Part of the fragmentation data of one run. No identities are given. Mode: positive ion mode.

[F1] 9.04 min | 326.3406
mz        Int.
===================
96.0770   10
280.3003  10
282.3145  205
283.3192  87
308.3036  8
308.3310  24
324.3219  39
326.3400  999

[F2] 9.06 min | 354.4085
mz        Int.
===================
102.0939  9
354.4083  999

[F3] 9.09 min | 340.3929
mz        Int.
===================
96.0822   58
109.1038  20
110.0956  20
320.3292  39
338.3416  486
340.3928  999

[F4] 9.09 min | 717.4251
mz        Int.
===================
378.2283  85
402.2885  65
403.2900  61
416.3062  96
423.2141  63
481.2501  57
497.2804  303
575.5174  86
599.5053  80
630.3265  55
647.4122  55
669.4009  669
670.4144  999
671.4113  360
672.4156  90
687.4084  144
688.4291  63
702.4019  483
703.3997  260
704.4036  80
714.4913  66
717.4296  121

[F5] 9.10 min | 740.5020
mz        Int.
===================
262.2491  143
276.2757  115
331.1895  100
479.2339  223
495.2728  101
509.2616  187
527.2518  232
535.2986  417
536.2971  279
544.5136  86
565.2969  141
583.3156  504
584.3190  134
591.3566  749
592.3660  345
593.3730  174
639.3741  288
640.3828  214
647.4205  999
648.4308  324
695.4348  300
696.4485  224

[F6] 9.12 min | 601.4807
mz        Int.
===================
119.0851  9
124.0861  12
125.0829  10
156.1395  9
177.1631  11
219.1742  17
247.1602  13
249.1286  11
301.2208  10
319.2217  82
320.2293  37
321.2398  227
322.2448  45
331.1835  10
341.2012  10
347.1794  9
599.4557  27
599.5092  37
601.4796  999

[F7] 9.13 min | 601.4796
mz        Int.
===================
109.1033  15
110.1003  18
116.0789  19
135.0003  18
137.1333  21
149.1300  18
165.1311  16
173.0973  15
173.1131  17
179.1435  16
219.1729  22
241.1480  18
301.2231  44
305.1840  20
319.2224  131
320.2256  43
321.2381  178
371.2948  17
411.3577  19
599.4385  36
599.5153  26
601.4798  999

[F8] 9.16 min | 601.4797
mz        Int.
===================
124.0864  49
125.1347  30
135.1153  47
161.1322  31
173.1299  34
185.1311  24
189.1603  24
219.1733  34
249.1235  29
267.1246  23
305.1866  27
319.2220  240
320.2298  47
321.2434  45
331.1825  31
353.1331  25
546.3713  25
598.4573  37
599.4142  59
599.4562  46
599.5078  71
601.4778  999

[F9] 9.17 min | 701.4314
mz        Int.
===================
700.5343  7
701.4294  999

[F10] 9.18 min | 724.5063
mz        Int.
===================
206.1901  366
234.2211  165
439.2001  126
493.2490  378
495.2665  322
496.2716  172
511.2596  557
512.2648  224
549.3109  908
550.3126  298
551.3279  264
567.3222  703
568.3259  202
605.3762  999
606.3773  501
607.3851  281
623.3854  639
624.3904  249
661.4387  993
662.4419  371
679.4484  641
680.4470  328

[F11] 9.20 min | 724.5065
mz        Int.
===================
206.1895  257
354.4097  136
383.1458  125
455.2025  145
493.2554  220
495.2643  325
496.2796  132
511.2578  653
512.2597  195
549.3176  344
551.3275  286
567.3268  999
568.3315  308
605.3665  393
607.3948  187
623.3882  724
624.4044  386
661.4394  540
662.4551  193
663.4468  159
679.4449  607
680.4540  237

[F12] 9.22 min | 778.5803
mz        Int.
===================
496.3226  9
778.5806  999

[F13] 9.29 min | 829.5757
mz        Int.
===================
243.1374  120
260.1383  46
687.4424  69
688.4404  54
715.4369  75
716.4382  175
717.4503  258
718.4443  102
726.5089  58
727.5056  51
754.4892  215
755.4998  999
756.5052  639
757.5048  138
773.5164  116
774.5158  120
811.5591  66
812.5721  52
829.5779  321

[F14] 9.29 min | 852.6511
mz        Int.
===================
163.1127  157
179.1044  153
219.1756  426
220.1759  78
307.2034  90
323.1999  482
325.1998  77
343.1683  100
363.2672  72
399.2306  64
473.3048  486
474.3047  182
509.2735  159
510.2783  171
529.3669  999
530.3704  300
531.3753  85
565.3347  84
566.3367  72
569.4376  167
622.4022  90
677.4507  65

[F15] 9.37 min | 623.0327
mz        Int.
===================
125.9938  69
204.9711  45
269.9352  61
289.9456  98
331.9562  107
351.9570  72
353.9509  52
393.9685  223
395.9662  47
413.9747  188
415.9722  130
416.9589  62
455.9898  255
457.9870  48
475.9911  229
477.9879  436
478.9896  61
540.0069  970
541.0086  86
558.0159  308
620.7098  177
623.0314  999

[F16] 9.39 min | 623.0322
mz        Int.
===================
204.9754  54
269.9409  49
289.9419  100
290.9271  53
329.9555  52
331.9532  128
343.2236  61
351.9594  77
353.9538  50
393.9691  272
413.9757  118
415.9730  146
455.9884  205
457.9798  48
475.9924  257
477.9893  379
478.9904  61
540.0061  945
541.0087  109
558.0178  312
620.7068  199
623.0323  999

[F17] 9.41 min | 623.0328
mz        Int.
===================
282.3130  62
289.9468  55
291.9367  65
331.9516  132
339.1882  60
343.2219  52
351.9551  86
353.9555  50
393.9713  169
413.9782  130
415.9754  97
455.9866  216
457.9841  48
475.9962  196
477.9901  338
478.9808  49
540.0055  907
541.0117  103
558.0156  327
559.0186  46
620.7080  151
623.0316  999

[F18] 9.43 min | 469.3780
mz        Int.
===================
104.9708  483
123.1239  158
128.0673  137
147.1133  131
173.1415  137
180.1710  139
187.0882  131
207.2098  139
211.1462  144
219.1416  154
243.1228  162
275.1942  141
281.2227  129
287.1754  999
288.1829  399
338.3744  152
352.3514  131
356.3884  212
368.3703  225
467.2459  146
467.3219  158
467.3840  237

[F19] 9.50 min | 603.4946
mz        Int.
===================
109.1086  100
123.1199  175
149.1369  87
267.2655  135
279.2311  221
314.1117  309
314.2883  116
315.1143  169
321.2440  136
322.2458  142
323.1956  621
323.3297  162
324.1973  137
325.2092  999
326.2130  265
326.3844  119
351.2611  132
437.1920  100
479.3416  95
600.5206  87
601.5349  193
603.4919  661

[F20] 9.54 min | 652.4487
mz        Int.
===================
383.1373  59
439.2004  317
440.2047  117
495.2632  999
496.2668  303
497.2656  40
551.3271  513
552.3273  189
607.3895  297
608.3893  94

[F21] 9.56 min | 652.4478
mz        Int.
===================
439.2017  369
440.2054  88
495.2642  999
496.2709  289
551.3278  424
552.3276  104
607.3875  175
608.3893  73
649.7441  40
650.6761  46

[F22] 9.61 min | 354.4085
mz        Int.
===================
354.3737  370
354.4083  999

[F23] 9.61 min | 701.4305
mz        Int.
===================
123.0838  10
140.0806  9
175.9495  12
190.1694  15
225.0607  11
229.0952  15
244.1437  38
255.1166  11
271.2475  11
299.0597  15
314.2195  10
335.2389  10
336.3183  10
349.1575  11
431.3262  13
473.4369  11
599.4978  10
637.4743  15
681.4769  13
685.4850  10
699.4127  14
701.4274  999

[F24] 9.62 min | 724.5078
mz        Int.
===================
123.0437  47
323.1056  45
399.1036  51
455.1960  158
456.2086  82
511.2601  999
512.2668  275
513.2512  61
551.3152  62
557.5231  45
565.2905  44
567.3198  543
568.3212  230
623.3846  556
624.3907  213
625.3909  73
679.4434  494
680.4514  274
681.4550  50
685.4241  100
686.4247  53
721.8220  51

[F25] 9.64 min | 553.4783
mz        Int.
===================
173.1318  29
200.1087  20
211.1388  21
243.2479  20
267.2706  80
270.3047  37
282.2814  27
282.3099  60
296.3327  107
298.3225  20
300.3270  24
312.3507  22
340.3828  20
357.2977  19
385.2958  52
459.7591  22
511.3548  24
550.5884  152
550.6289  110
551.6244  133
553.4789  999

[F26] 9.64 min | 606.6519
mz        Int.
===================
109.1016  67
282.2766  53
282.3182  80
310.3037  55
313.1206  47
324.3429  54
352.3418  57
356.3916  54
439.2117  65
520.5656  44
604.6501  69
606.6526  999

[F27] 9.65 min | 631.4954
mz        Int.
===================
418.2499  210
419.2522  57
474.3123  999
475.3169  307
476.3204  44
530.3749  696
531.3790  237
532.3828  44
586.4382  425
587.4396  166

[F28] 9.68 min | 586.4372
mz        Int.
===================
362.1860  158
418.2485  475
419.2525  98
474.3111  999
475.3147  312
476.3180  48
530.3738  310
531.3784  106
586.4340  74

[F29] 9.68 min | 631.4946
mz        Int.
===================
362.1846  47
418.2473  241
419.2500  56
474.3093  999
475.3125  287
530.3719  626
531.3758  225
586.4342  326
587.4382  135

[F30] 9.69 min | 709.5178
mz        Int.
===================
107.0866  62
124.0895  565
125.0825  234
214.1491  51
300.3270  112
345.3252  54
418.2480  186
419.2507  48
474.3135  999
475.2644  64
475.3231  285
495.2695  149
530.3214  122
530.3732  625
531.3796  325
551.3209  136
586.4369  412
587.4454  241
607.3920  82
663.4557  107
707.4346  90
707.5057  50

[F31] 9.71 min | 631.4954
mz        Int.
===================
362.1850  42
418.2506  250
474.3122  999
475.3136  328
476.3141  68
530.3728  647
531.3752  154
532.3750  49
586.4388  253
587.4383  124
588.4465  41

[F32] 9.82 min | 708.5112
mz        Int.
===================
136.0716  53
300.3240  158
307.1070  161
363.1704  497
364.1791  145
383.1380  115
419.2325  480
420.2393  163
439.1996  812
440.2097  132
441.2127  87
475.2950  130
495.2626  921
496.2704  399
497.2739  75
551.3292  999
552.3203  324
607.3939  684
608.3962  392
663.4437  183
664.4757  64
705.4117  57

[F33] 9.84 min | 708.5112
mz        Int.
===================
101.0270  59
124.0853  56
138.1332  102
300.3246  78
363.1680  75
383.1346  101
419.2298  167
439.2007  678
440.2083  175
475.3015  69
495.2640  771
496.2668  155
497.2640  85
537.5204  65
551.3299  999
552.3342  333
553.3398  160
607.3911  659
608.3897  339
609.3935  65
663.4608  194
664.4687  74

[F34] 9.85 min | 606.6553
mz        Int.
===================
97.1046   36
121.1049  33
139.0399  38
177.0900  120
191.1148  37
195.1015  84
219.0940  37
237.1065  148
267.2627  50
284.3226  36
288.2402  35
296.3297  76
300.3255  36
323.3345  93
340.3973  41
352.3889  55
479.2682  688
480.2668  142
481.2761  32
497.2817  34
604.6572  68
606.6555  999

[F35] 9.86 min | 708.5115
mz        Int.
===================
300.3278  129
317.2066  41
327.0813  44
363.1596  58
383.1453  176
439.2029  679
440.2063  187
441.2154  65
495.2628  962
496.2668  320
497.2808  69
551.3259  999
552.3304  359
553.3524  60
607.3927  632
608.3983  175
663.4573  92
664.4777  52
706.4977  48

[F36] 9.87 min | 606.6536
mz        Int.
===================
169.0538  26
177.0905  91
237.1120  39
267.2673  36
282.3143  31
296.3281  35
298.3098  50
323.3268  34
328.3555  62
340.3911  31
352.3872  29
353.3990  25
356.3842  31
415.3709  22
463.2627  31
479.2689  306
480.2664  44
587.4391  23
591.6758  33
604.6411  27
604.6839  26
606.6555  999

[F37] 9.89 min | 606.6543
mz        Int.
===================
95.0812   28
110.1089  28
136.9889  22
149.1246  24
177.1725  22
267.2363  22
267.2664  66
282.3177  24
296.3295  40
299.3063  22
310.3452  24
323.3286  51
340.3886  24
347.1834  27
352.4063  51
356.3921  29
479.2641  58
574.4805  31
603.4428  25
604.6354  56
604.6710  59
606.6560  999

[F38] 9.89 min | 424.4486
mz        Int.
===================
97.1057   54
111.1242  52
124.1138  56
153.1336  49
172.1683  199
256.2466  122
267.2717  54
284.2917  171
284.3355  49
336.3658  112
338.3821  204
339.3759  100
352.3592  104
352.3946  112
353.3557  69
354.3755  107
370.3749  105
404.4311  50
406.4361  60
408.4546  68
422.4500  115
424.4491  999

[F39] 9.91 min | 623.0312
mz        Int.
===================
268.9804  64
289.9459  109
300.3281  130
329.9562  96
331.9537  108
332.9446  72
351.9584  110
393.9715  168
395.9659  76
411.9786  67
413.9801  108
415.9749  254
455.9863  252
475.9889  181
477.9886  399
478.9852  78
540.0070  999
541.0162  130
558.0198  345
559.0108  71
620.7054  467
623.0298  871

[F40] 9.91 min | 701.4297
mz        Int.
===================
179.0623  59
200.1530  45
218.0905  57
237.0902  57
245.2381  57
341.2595  50
380.3792  75
431.2675  46
445.3919  51
476.2921  53
536.5417  48
616.5727  46
641.2230  62
645.2740  48
645.3746  514
646.3735  91
647.3690  65
657.4061  118
701.4304  999

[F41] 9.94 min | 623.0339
mz        Int.
===================
289.9408  108
292.9333  52
309.9560  63
331.9496  138
349.9608  82
351.9596  82
373.9661  95
391.9718  79
393.9695  258
413.9752  180
415.9722  54
455.9916  196
475.9830  151
476.9913  74
477.9875  395
511.2521  119
540.0032  999
541.0084  113
558.0156  235
559.0196  65
620.7040  298
623.0335  772

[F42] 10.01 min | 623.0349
mz        Int.
===================
168.0036  73
245.9351  62
269.9350  76
300.3260  57
351.9574  75
353.9599  103
354.9471  68
393.9702  118
413.9662  99
415.9727  181
455.9867  131
475.9939  201
477.9856  458
494.0026  59
539.9289  60
540.0077  710
541.0067  142
558.0167  304
620.6418  66
620.7070  343
621.4096  56
623.0330  999

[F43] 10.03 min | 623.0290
mz        Int.
===================
269.9350  64
289.9433  163
290.0016  55
291.9428  71
329.9545  60
331.9501  87
333.9539  69
351.9576  54
373.9608  52
393.9699  195
413.9820  223
415.9750  146
455.9965  176
475.9916  300
477.9943  291
478.9972  66
540.0051  999
541.0146  68
558.0151  432
620.7068  274
621.4089  70
623.0316  719

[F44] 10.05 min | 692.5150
mz        Int.
===================
385.2309  45
425.1842  103
426.1936  43
479.2656  136
480.2766  106
481.2498  224
482.2505  58
495.2672  105
535.3322  999
536.3300  420
537.3156  359
538.3181  121
591.3958  808
592.3950  387
593.3781  299
594.3767  170
647.4616  197
648.4633  150
649.4449  215
650.4388  96

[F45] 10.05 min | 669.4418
mz        Int.
===================
95.0920   48
167.1504  37
189.1611  39
221.1218  36
283.2516  37
284.2748  38
300.3129  33
302.3373  34
347.2178  71
369.1206  35
425.1826  41
435.3801  43
481.2387  45
482.2625  49
485.3707  35
537.3140  77
593.3731  63
622.0347  83
649.6187  53
666.5762  62
667.5681  35
669.4412  999

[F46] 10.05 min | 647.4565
mz        Int.
===================
138.1251  67
193.0848  78
207.1438  90
246.1993  76
291.1997  286
310.2019  69
340.3549  94
425.1815  124
479.2688  140
481.2452  514
482.2549  114
495.2647  149
535.3337  999
536.3409  318
537.3128  436
538.0767  68
538.3137  158
552.3312  74
591.3950  196
592.3920  81
593.3769  153
647.4557  93

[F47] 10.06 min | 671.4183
mz        Int.
===================
108.0855  19
109.0948  19
178.1652  19
181.1642  19
197.1316  23
277.1358  33
326.3435  21
331.1784  25
346.2956  27
347.2123  24
407.3260  23
493.3461  18
604.5126  26
613.5626  17
655.4786  20
667.7365  18
669.3401  23
669.3767  21
669.4399  262
669.5507  27
669.5930  25
671.4185  999

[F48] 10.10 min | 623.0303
mz        Int.
===================
206.9729  130
269.9360  160
291.9415  97
308.9317  91
331.9452  157
333.9506  97
349.9691  123
351.9572  115
353.9521  134
393.9687  180
413.9762  127
415.9739  148
455.9838  373
457.9793  133
475.9966  131
477.9941  510
540.0044  999
541.0072  240
558.0137  455
559.0182  91
620.7075  758
623.0296  954

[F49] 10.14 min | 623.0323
mz        Int.
===================
168.0021  81
269.9366  82
284.2913  74
287.9445  72
289.9429  131
300.3253  73
329.9514  119
331.9578  81
351.9612  126
352.9424  122
393.9687  285
413.9734  145
415.9682  133
455.9912  161
475.9941  221
477.9901  477
540.0068  999
541.0302  109
558.0158  328
620.6994  491
621.4277  81
623.0283  873

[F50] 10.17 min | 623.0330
mz        Int.
===================
125.9919  73
289.9469  164
290.0031  63
291.9388  78
334.9385  69
351.9622  106
353.9606  88
393.9689  172
395.9543  60
413.9716  94
415.9664  134
433.9898  63
455.9845  109
475.9970  214
477.9877  509
540.0045  699
541.0002  111
558.0249  168
620.6396  64
620.7068  261
621.5084  56
623.0342  999

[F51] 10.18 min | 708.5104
mz        Int.
===================
439.2030  155
440.2045  43
495.2652  966
496.2693  295
497.2702  58
551.3273  999
552.3311  337
553.3321  68
607.3910  844
608.3947  336
609.3969  80
663.4534  477
664.4570  227
665.4592  61

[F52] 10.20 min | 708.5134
mz        Int.
===================
439.2010  234
440.2030  83
495.2669  969
496.2708  343
551.3294  999
552.3355  272
553.3380  79
607.3919  665
608.3958  314
609.4015  71
663.4586  477
664.4542  165
665.4587  61

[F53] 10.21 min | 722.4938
mz        Int.
===================
439.2052  107
495.2663  522
496.2707  199
497.2730  41
551.3273  446
552.3308  148
607.3931  398
608.3959  112
663.4590  133
664.4599  103
685.4368  999
686.4368  43

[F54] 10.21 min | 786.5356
mz        Int.
===================
123.0912  130
124.0882  999
125.0830  91
495.2649  196
496.2655  57
551.3266  260
552.3271  68
607.3945  172
608.3845  45
663.4567  78
664.4598  48

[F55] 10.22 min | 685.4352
mz        Int.
===================
685.4354  999

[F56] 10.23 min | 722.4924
mz        Int.
===================
439.2035  92
495.2659  481
496.2665  113
551.3267  490
552.3367  107
607.3915  374
608.3944  183
663.4552  156
664.4655  90
685.4359  999
686.4409  51

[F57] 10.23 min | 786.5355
mz        Int.
===================
124.0875  999
125.0859  145
495.2612  235
496.2734  90
551.3307  337
552.3364  98
553.3361  59
607.3936  267
608.4006  92
663.4589  183
664.4548  97

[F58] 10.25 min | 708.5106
mz        Int.
===================
439.2020  191
440.2043  52
495.2640  999
496.2664  293
497.2706  52
551.3284  975
552.3317  318
553.3336  75
607.3896  868
608.3936  390
609.3925  87
663.4509  528
664.4574  224
665.4608  60

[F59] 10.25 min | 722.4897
mz        Int.
===================
439.2022  76
495.2639  349
496.2663  116
551.3270  370
552.3300  122
607.3895  277
608.3920  102
663.4525  136
664.4543  62
685.4340  999
686.4396  51

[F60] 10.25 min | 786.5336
mz        Int.
===================
123.0933  107
124.0881  999
125.0849  174
495.2624  190
496.2682  57
551.3271  248
552.3298  87
607.3885  170
608.4000  55
663.4523  102
664.4648  53

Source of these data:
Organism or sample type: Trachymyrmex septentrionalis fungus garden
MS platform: maXis
Method: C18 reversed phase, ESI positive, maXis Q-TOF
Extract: dichloromethane:methanol 2:1
Material: fungus garden
Project: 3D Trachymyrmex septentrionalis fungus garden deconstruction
